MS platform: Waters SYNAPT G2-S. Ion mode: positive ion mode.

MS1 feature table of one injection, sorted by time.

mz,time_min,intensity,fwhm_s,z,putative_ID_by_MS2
297.1439,10.98,5.0e3,157,-,
179.0483,10.98,4.2e3,21,-,
225.0867,10.98,3.7e3,21,-,
150.1124,10.98,2.7e3,207,-,
234.0972,10.98,2.5e3,30,-,
261.1442,11.04,8.0e4,17,1,
344.1458,11.04,7.3e3,14,-,
166.1073,11.04,3.2e3,207,-,
250.1282,11.04,3.0e3,38,-,
380.0941,11.13,1.5e4,21,-,
348.0696,11.19,3.0e5,17,1,
136.0618,11.19,9.6e4,17,1,
550.1249,11.19,3.1e4,17,1,
426.0459,11.19,9.8e3,30,-,
370.0511,11.19,8.5e3,12,-,
189.1345,11.19,5.0e3,33,-,
110.0713,11.19,4.8e3,89,-,
310.1492,11.19,4.5e3,26,-,
146.0638,11.27,2.4e4,25,-,
156.0768,11.27,3.0e3,89,-,
189.1596,11.33,1.2e5,46,1,
356.0721,11.33,4.4e3,17,-,
298.1869,11.33,3.1e3,54,-,
356.1901,11.33,2.9e3,77,-,
314.2065,11.33,2.8e3,16,-,
437.2590,11.39,3.0e3,30,-,
360.2231,11.48,1.3e4,21,1,
398.1787,11.48,8.1e3,17,-,
144.1383,11.48,2.9e3,56,-,
704.1986,11.48,2.8e3,42,-,
175.1441,11.62,4.4e3,59,-,
478.7830,11.62,3.4e3,30,2,
696.1490,11.77,3.4e3,64,-,
425.2048,11.83,3.9e3,25,-,
303.2122,11.83,2.9e3,64,-,
545.1329,11.83,2.6e3,46,-,
821.4249,11.89,2.6e3,42,-,
664.1687,11.97,9.9e4,17,-,
686.1513,11.97,1.2e4,14,-,
158.9509,12.03,4.2e3,26,-,
696.3525,12.03,3.1e3,51,-,
814.0484,12.03,2.9e3,35,1,
242.6414,12.12,4.3e4,26,2,
465.0493,12.12,9.6e3,17,-,
427.0935,12.12,8.2e3,17,-,
152.0568,12.12,7.6e3,12,-,
185.1280,12.12,6.1e3,26,-,
312.1643,12.12,4.9e3,42,-,
309.1649,12.12,4.5e3,59,-,
351.2372,12.12,3.4e3,26,-,
234.1286,12.12,3.3e3,37,-,
240.1704,12.12,2.9e3,30,-,
814.3224,12.12,2.8e3,56,-,
484.2745,12.18,7.5e4,25,1,
526.1718,12.18,8.4e3,21,-,
504.1895,12.18,6.9e3,26,-,
486.1797,12.18,6.1e3,30,1,
633.2681,12.18,4.3e3,17,-,
543.1301,12.26,7.7e4,21,1,
527.1561,12.26,3.2e4,21,1,C26H20FN8O4+
291.1544,12.26,2.6e3,46,-,
325.1124,12.26,2.5e3,38,-,
130.0863,12.32,7.7e4,38,1,
301.1515,12.32,2.0e4,25,1,
304.1608,12.32,1.6e4,12,-,
129.1023,12.32,7.1e3,33,-,
147.1129,12.32,6.7e3,38,-,
508.0011,12.32,6.3e3,17,-,
104.1070,12.32,4.1e3,25,-,
812.4226,12.32,3.0e3,63,-,
404.2493,12.32,2.7e3,25,-,
428.0351,12.38,2.3e4,26,1,
153.1020,12.38,6.7e3,33,-,
188.1391,12.38,4.8e3,33,-,
170.1287,12.38,3.8e3,33,-,
828.2955,12.38,3.2e3,89,1,
471.2166,12.47,5.6e3,33,-,
589.2876,12.47,2.7e3,25,-,
613.1566,12.53,7.5e5,17,1,
651.1124,12.53,1.7e5,17,1,
484.1147,12.53,1.0e5,17,1,
635.1382,12.53,7.2e4,17,1,
307.0822,12.53,4.2e4,12,-,
355.0727,12.53,4.2e4,17,-,
130.0497,12.53,2.8e4,17,-,
775.2090,12.53,1.5e4,17,1,
813.1614,12.53,3.3e3,30,1,
664.7823,12.61,6.1e4,33,2,
635.7681,12.61,5.5e3,33,2,
550.1248,12.61,4.5e3,17,-,
144.1020,12.61,4.1e3,35,-,
813.1739,12.61,4.1e3,42,1,
811.5606,12.61,3.2e3,30,-,
290.2066,12.61,2.9e3,26,-,
542.1454,12.67,4.0e4,17,-,
543.1302,12.67,3.9e4,17,1,
683.7607,12.67,5.3e3,33,2,
675.7739,12.67,3.7e3,26,2,
810.1142,12.67,3.3e3,72,-,
811.9864,12.67,3.1e3,63,-,
